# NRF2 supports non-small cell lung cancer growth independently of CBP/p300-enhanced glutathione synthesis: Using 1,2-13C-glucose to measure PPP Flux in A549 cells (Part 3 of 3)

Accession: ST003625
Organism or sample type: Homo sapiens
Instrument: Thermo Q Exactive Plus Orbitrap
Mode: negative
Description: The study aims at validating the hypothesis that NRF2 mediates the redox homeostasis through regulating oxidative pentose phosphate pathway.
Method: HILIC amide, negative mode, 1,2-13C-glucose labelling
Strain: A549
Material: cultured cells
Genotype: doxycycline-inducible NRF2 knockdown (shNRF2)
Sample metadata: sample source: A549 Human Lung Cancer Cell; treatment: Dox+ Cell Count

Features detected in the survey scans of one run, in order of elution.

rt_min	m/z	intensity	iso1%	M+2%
6.09	272.883	6.8e5	-	-
6.09	132.964	3.3e5	-	-
6.11	119.034	4.9e5	-	-
6.13	89.023	2.0e6	-	-
6.13	96.968	4.2e6	-	-
6.13	84.950	1.2e6	-	-
6.13	119.016	1.1e6	-	-
6.15	84.950	1.3e6	-	-
6.15	117.009	4.6e5	-	-
6.17	171.065	3.0e5	-	-
6.17	117.009	4.7e5	-	-
6.18	96.968	4.2e6	-	-
6.19	179.037	4.5e5	-	-
6.20	119.034	4.7e5	-	-
6.21	89.023	2.0e6	-	-
6.21	96.968	4.1e6	-	-
6.21	91.030	8.2e5	-	-
6.22	117.009	4.5e5	-	-
6.23	82.953	3.6e6	-	-
6.23	116.071	8.9e5	8	-
6.25	89.023	1.9e6	-	-
6.25	78.958	1.2e6	-	-
6.26	88.039	3.6e6	-	-
6.26	117.009	4.5e5	-	-
6.28	89.023	1.9e6	-	-
6.28	91.030	7.9e5	11	-
6.29	119.034	4.1e5	-	-
6.29	133.018	3.1e5	-	-
6.31	96.968	3.9e6	-	-
6.31	117.009	4.3e5	-	-
6.32	89.023	1.8e6	-	-
6.33	130.086	1.8e6	-	-
6.33	112.984	5.1e5	-	-
6.33	89.023	2.0e6	-	-
6.34	134.046	2.3e6	-	-
6.34	121.028	6.6e5	-	-
6.34	133.017	6.4e5	-	-
6.34	60.018	4.0e5	-	-
6.35	119.016	9.6e5	-	-
6.35	91.030	9.0e5	-	-
6.35	82.953	3.8e6	-	-
6.35	112.050	1.7e6	-	-
6.38	235.953	3.1e5	-	-
6.38	117.009	3.7e5	-	-
6.40	119.016	9.4e5	-	-
6.40	119.034	4.9e5	-	-
6.41	74.023	4.6e5	-	-
6.41	116.927	4.3e6	-	-
6.41	130.086	1.7e6	-	-
6.41	96.968	3.8e6	-	-
6.41	84.950	1.4e6	-	-
6.41	119.034	4.7e5	-	-
6.43	119.016	9.3e5	-	-
6.44	136.023	1.0e6	-	-
6.45	142.019	9.3e5	-	-
6.46	116.927	4.2e6	-	-
6.46	112.050	1.9e6	-	-
6.47	134.046	2.2e6	-	-
6.47	116.071	8.6e5	-	-
6.47	119.034	5.4e5	-	-
6.49	119.034	4.7e5	-	-
6.52	112.050	1.9e6	-	-
6.53	136.023	9.0e5	-	-
6.53	133.016	6.5e5	-	-
6.53	116.927	4.3e6	-	-
6.53	119.016	9.7e5	-	-
6.53	78.958	9.2e5	-	-
6.53	119.034	4.9e5	-	-
6.55	91.030	8.2e5	-	-
6.56	136.023	8.1e5	-	-
6.56	121.028	5.6e5	-	-
6.57	155.001	4.1e6	-	-
6.58	96.968	3.5e6	-	-
6.58	88.039	3.4e6	-	-
6.58	134.046	2.3e6	-	-
6.58	119.016	1.0e6	-	-
6.58	119.034	4.6e5	-	-
6.59	84.950	1.3e6	-	-
6.60	89.023	1.8e6	-	-
6.60	154.946	1.3e6	-	-
6.62	116.071	8.1e5	-	-
6.62	227.005	3.5e5	-	-
6.64	88.039	3.2e6	-	-
6.64	96.968	3.2e6	-	-
6.64	136.023	7.3e5	-	-
6.65	112.050	1.9e6	-	-
6.65	89.023	1.9e6	-	-
6.65	250.982	3.1e5	-	-
6.66	96.968	3.0e6	-	-
6.66	82.953	3.6e6	-	-
6.67	119.016	9.5e5	-	-
6.67	119.034	5.0e5	-	-
6.68	88.039	3.2e6	-	-
6.69	82.953	3.7e6	-	-
6.70	115.003	1.5e6	-	-
6.70	119.016	9.9e5	-	-
6.71	96.968	3.0e6	-	-
6.72	134.046	2.2e6	-	-
6.72	89.023	1.7e6	-	-
6.72	116.071	7.8e5	-	-
6.72	136.023	6.6e5	-	-
6.74	78.958	7.6e5	-	-
6.74	119.034	5.5e5	-	-
6.76	129.055	4.2e5	-	-
6.77	168.989	3.1e6	-	-
6.77	119.016	9.4e5	-	-
6.77	136.023	5.7e5	-	-
6.78	119.034	5.0e5	-	-
6.78	60.017	3.8e5	-	-
6.78	82.953	3.8e6	-	-
6.78	232.924	8.5e5	-	-
6.80	119.034	5.1e5	-	-
6.80	119.016	9.2e5	-	-
6.81	89.023	1.7e6	-	-
6.82	96.968	2.7e6	-	-
6.83	82.953	3.7e6	-	-
6.83	88.039	3.2e6	-	-
6.83	135.029	6.7e5	-	-
6.83	119.034	5.1e5	-	-
6.84	166.983	6.2e5	-	-
6.86	119.034	5.2e5	-	-
6.86	89.023	1.7e6	-	-
6.87	82.953	3.8e6	-	-
6.87	136.023	4.1e5	-	-
6.88	61.017	5.1e6	-	-
6.88	134.017	1.8e6	-	-
6.88	119.016	8.4e5	-	-
6.89	84.950	1.4e6	-	-
6.89	115.003	9.5e5	-	-
6.90	286.912	4.8e5	-	-
6.93	119.034	4.8e5	-	-
6.94	82.953	3.9e6	-	-
6.94	116.071	8.2e5	-	-
6.95	157.086	3.4e5	-	-
6.96	117.928	6.9e5	-	-
6.96	114.933	3.4e5	-	-
6.97	130.086	2.1e6	-	-
6.97	89.023	1.4e6	-	-
6.98	88.039	3.3e6	-	-
6.98	117.928	7.7e5	-	-
6.98	112.050	1.9e6	-	-
6.99	84.950	1.4e6	-	-
6.99	119.016	8.6e5	-	-
6.99	204.026	3.3e5	-	-
7.00	119.034	4.8e5	-	-
7.00	236.992	3.9e5	-	-
7.00	82.953	3.5e6	-	-
7.00	134.046	2.3e6	-	-
7.00	117.928	7.0e5	-	-
7.00	116.071	8.3e5	-	-
7.01	283.029	1.2e6	17	16
7.02	203.023	4.3e6	-	-
7.02	187.009	3.0e6	-	-
7.02	112.050	1.9e6	-	-
7.02	119.034	3.6e5	-	-
7.03	343.037	8.1e5	-	-
7.04	202.026	3.3e6	-	-
7.04	184.009	7.0e5	-	-
7.04	189.007	4.6e5	-	-
7.05	61.017	5.0e6	-	-
7.05	112.050	1.8e6	-	-
7.06	134.046	2.1e6	-	-
7.07	119.034	4.7e5	-	-
7.07	379.004	4.1e5	-	-
7.09	88.039	3.2e6	-	-
7.09	188.009	3.6e5	-	-
7.10	96.968	2.1e6	-	-
7.10	116.071	8.3e5	-	-
7.10	203.029	6.1e5	-	-
7.12	82.953	3.8e6	-	-
7.12	89.023	1.5e6	-	-
7.12	84.950	1.4e6	-	-
7.12	114.055	1.2e6	-	-
7.13	82.953	3.7e6	-	-
7.13	134.046	2.3e6	-	-
7.13	119.034	4.1e5	-	-
7.16	134.046	2.2e6	-	-
7.16	96.968	2.1e6	-	-
7.16	112.050	2.0e6	-	-
7.18	135.020	3.8e5	-	-
7.19	82.953	3.9e6	-	-
7.19	89.023	1.6e6	-	-
7.19	119.034	5.0e5	-	-
7.20	84.950	1.3e6	-	-
7.21	112.984	4.9e5	-	-
7.21	82.953	3.9e6	-	-
7.21	89.023	1.6e6	-	-
7.21	119.034	4.6e5	-	-
7.23	114.055	1.1e6	-	-
7.23	119.016	8.4e5	-	-
7.24	84.950	1.4e6	-	-
7.24	135.020	4.0e5	-	-
7.25	141.019	3.0e5	-	-
7.27	116.071	8.6e5	-	-
7.27	119.034	4.6e5	-	-
7.28	88.039	3.3e6	-	-
7.28	96.968	2.1e6	-	-
7.28	135.020	4.2e5	-	-
7.29	119.016	8.1e5	-	-
7.30	61.017	4.9e6	-	-
7.31	135.020	5.0e5	-	-
7.31	134.046	2.3e6	-	-
7.32	82.953	4.0e6	-	-
7.32	112.050	2.1e6	-	-
7.32	117.928	6.4e5	-	-
7.32	119.034	4.5e5	-	-
7.33	84.950	1.4e6	-	-
7.33	89.023	1.8e6	-	-
7.33	119.016	8.2e5	-	-
7.37	82.953	4.1e6	-	-
7.37	89.023	1.6e6	-	-
7.39	119.034	4.7e5	-	-
7.40	96.968	2.1e6	-	-
7.41	82.953	3.9e6	-	-
7.41	135.020	6.0e5	-	-
7.41	119.016	8.7e5	-	-
7.44	119.034	4.4e5	-	-
7.45	82.953	4.1e6	-	-
7.45	116.071	8.6e5	-	-
7.48	116.927	4.7e6	-	-
7.48	89.023	1.6e6	-	-
7.48	119.034	4.9e5	-	-
7.48	102.055	3.4e5	-	-
7.49	133.013	3.8e6	-	-
7.49	119.016	8.1e5	-	-
7.50	82.953	3.9e6	-	-
7.52	133.013	3.9e6	-	-
7.52	88.039	3.3e6	-	-
7.52	89.023	1.7e6	-	-
7.52	119.034	5.6e5	-	-
7.53	84.950	1.5e6	-	-
7.55	89.023	1.6e6	-	-
7.56	82.953	4.1e6	-	-
7.58	89.023	1.6e6	-	-
7.60	61.987	5.0e6	-	-
7.60	168.989	3.0e6	-	-
7.60	119.034	5.2e5	-	-
7.61	61.017	5.1e6	-	-
7.61	134.017	6.4e5	-	-
7.61	61.987	5.1e6	-	-
7.61	88.039	3.0e6	-	-
7.61	179.037	4.2e5	-	-
7.62	119.034	4.4e5	-	-
7.62	89.023	1.6e6	-	-
7.64	61.987	4.9e6	-	-
7.64	119.034	4.1e5	-	-
7.66	61.987	5.0e6	-	-
7.66	89.023	1.5e6	-	-
7.66	119.016	9.5e5	-	-
7.66	82.953	4.1e6	-	-
7.68	89.023	1.5e6	-	-
7.69	61.017	4.8e6	-	-
7.70	134.017	6.4e5	-	-
7.70	119.034	5.0e5	-	-
7.70	89.023	1.7e6	-	-
7.72	119.016	8.5e5	-	-
7.72	135.029	3.4e5	-	-
7.73	61.987	5.0e6	-	-
7.73	61.017	5.1e6	-	-
7.76	88.039	2.8e6	-	-
7.77	119.034	5.1e5	-	-
7.77	61.987	4.7e6	-	-
7.77	82.953	4.1e6	-	-
7.78	61.987	4.7e6	-	-
7.78	61.017	5.1e6	-	-
7.79	133.013	4.4e6	-	-
7.80	82.953	4.0e6	-	-
7.82	135.020	7.9e5	-	-
7.83	89.023	1.6e6	-	-
7.84	119.034	4.6e5	-	-
7.85	116.927	3.8e6	-	-
7.85	89.023	1.5e6	-	-
7.86	119.034	4.6e5	-	-
7.87	61.987	4.8e6	-	-
7.87	61.017	5.0e6	-	-
7.88	134.017	7.8e5	-	-
7.88	142.019	7.3e5	-	-
7.89	115.003	5.1e5	-	-
7.90	89.023	1.6e6	-	-
7.92	134.046	2.2e6	-	-
7.93	119.034	5.1e5	-	-
7.94	61.987	4.8e6	-	-
7.94	82.953	4.0e6	-	-
7.94	89.023	1.6e6	-	-
7.95	133.013	4.5e6	-	-
7.97	89.023	1.5e6	-	-
7.97	82.953	3.9e6	-	-
7.98	61.987	4.6e6	-	-
7.99	119.034	5.0e5	-	-
7.99	129.055	4.1e5	-	-
8.00	142.019	6.9e5	-	-
8.01	119.034	4.6e5	-	-
8.02	61.987	4.4e6	-	-
8.02	119.016	8.5e5	-	-
8.04	89.023	1.6e6	-	-
8.04	61.987	4.4e6	-	-
8.04	82.953	3.9e6	-	-
8.05	119.016	8.0e5	6	-
8.09	84.950	1.4e6	-	-
8.09	119.034	4.9e5	-	-
8.10	82.953	4.0e6	-	-
8.10	119.016	8.5e5	-	-
8.11	89.023	1.6e6	-	-
8.11	123.901	5.1e5	-	-
8.13	89.023	1.6e6	-	-
8.15	84.950	1.3e6	-	-
8.16	119.034	4.3e5	-	-
8.17	130.086	1.3e6	-	-
8.17	82.953	3.9e6	-	-
8.18	84.950	1.4e6	-	-
8.20	119.034	5.0e5	-	-
8.20	89.023	1.6e6	-	-
8.20	130.086	1.4e6	-	-
8.20	84.950	1.4e6	-	-
8.20	119.016	7.9e5	-	-
8.22	119.034	5.5e5	-	-
8.24	119.016	7.4e5	-	-
8.25	89.023	1.6e6	-	-
8.27	61.017	5.0e6	-	-
8.27	82.953	3.9e6	-	-
8.27	135.020	7.1e5	-	-
8.28	119.034	5.0e5	-	-
8.30	89.023	1.6e6	-	-
8.31	89.023	1.6e6	-	-
8.31	119.034	4.8e5	-	-
8.31	134.046	2.1e6	-	-
8.31	130.086	1.4e6	-	-
8.32	61.017	4.9e6	-	-
8.32	61.987	4.4e6	-	-
8.33	133.013	4.3e6	-	-
8.33	82.953	4.1e6	-	-
8.34	121.028	5.8e5	-	-
8.35	61.987	4.4e6	-	-
8.35	119.034	5.1e5	-	-
8.37	89.023	1.7e6	-	-
8.37	84.950	1.5e6	-	-
8.37	119.034	4.6e5	-	-
8.38	133.013	4.3e6	-	-
8.38	89.023	1.7e6	-	-
8.38	119.016	8.6e5	-	-
8.40	82.953	4.1e6	-	-
8.41	61.017	5.1e6	-	-
8.42	88.039	2.5e6	-	-
8.43	89.023	1.5e6	-	-
8.43	61.987	4.4e6	-	-
8.43	111.019	1.2e6	-	-
8.44	82.953	4.2e6	-	-
8.44	96.968	1.7e6	-	-
8.44	135.020	7.8e5	-	-
8.46	134.017	6.1e5	-	-
8.47	88.039	2.6e6	-	-
8.47	135.020	8.3e5	-	-
8.47	119.016	8.3e5	-	-
8.48	119.034	4.7e5	-	-
8.49	61.987	4.5e6	-	-
8.49	202.987	3.9e5	-	-
8.50	61.017	5.1e6	-	-
8.50	84.950	1.5e6	-	-
8.50	119.034	4.1e5	-	-
8.53	82.953	4.2e6	-	-
8.54	119.016	7.9e5	-	-
8.56	82.953	4.1e6	-	-
8.56	133.013	4.6e6	15	-
8.56	119.034	5.2e5	-	-
8.57	82.953	4.2e6	-	-
8.58	119.034	4.8e5	-	-
8.62	61.987	4.2e6	-	-
8.62	82.953	4.3e6	-	-
8.65	61.987	4.2e6	-	-
8.66	82.953	4.1e6	-	-
8.66	133.013	4.7e6	-	-
8.66	88.039	2.4e6	-	-
8.66	111.019	1.1e6	-	-
8.67	116.927	3.3e6	-	-
8.67	84.950	1.6e6	-	-
8.67	119.016	8.3e5	-	-
8.67	115.003	5.0e5	-	-
8.68	61.987	4.3e6	-	-
8.70	134.017	7.5e5	-	-
8.71	88.039	2.4e6	-	-
8.73	119.034	5.0e5	-	-
8.74	82.953	4.2e6	-	-
8.76	89.023	1.7e6	-	-
8.76	119.016	8.1e5	-	-
8.78	61.987	4.2e6	-	-
8.79	116.927	3.2e6	-	-
8.79	111.019	1.2e6	-	-
8.79	119.034	4.6e5	-	-
8.80	82.953	4.1e6	-	-
8.81	61.987	4.1e6	-	-
8.81	135.020	7.4e5	-	-
8.81	119.034	5.1e5	-	-
8.81	88.039	2.5e6	-	-
8.82	61.987	4.2e6	-	-
8.84	135.020	8.0e5	-	-
8.85	82.953	4.3e6	-	-
8.85	134.017	6.8e5	-	-
8.86	61.987	4.3e6	-	-
8.86	130.086	1.0e6	-	-
8.87	88.039	2.3e6	-	-
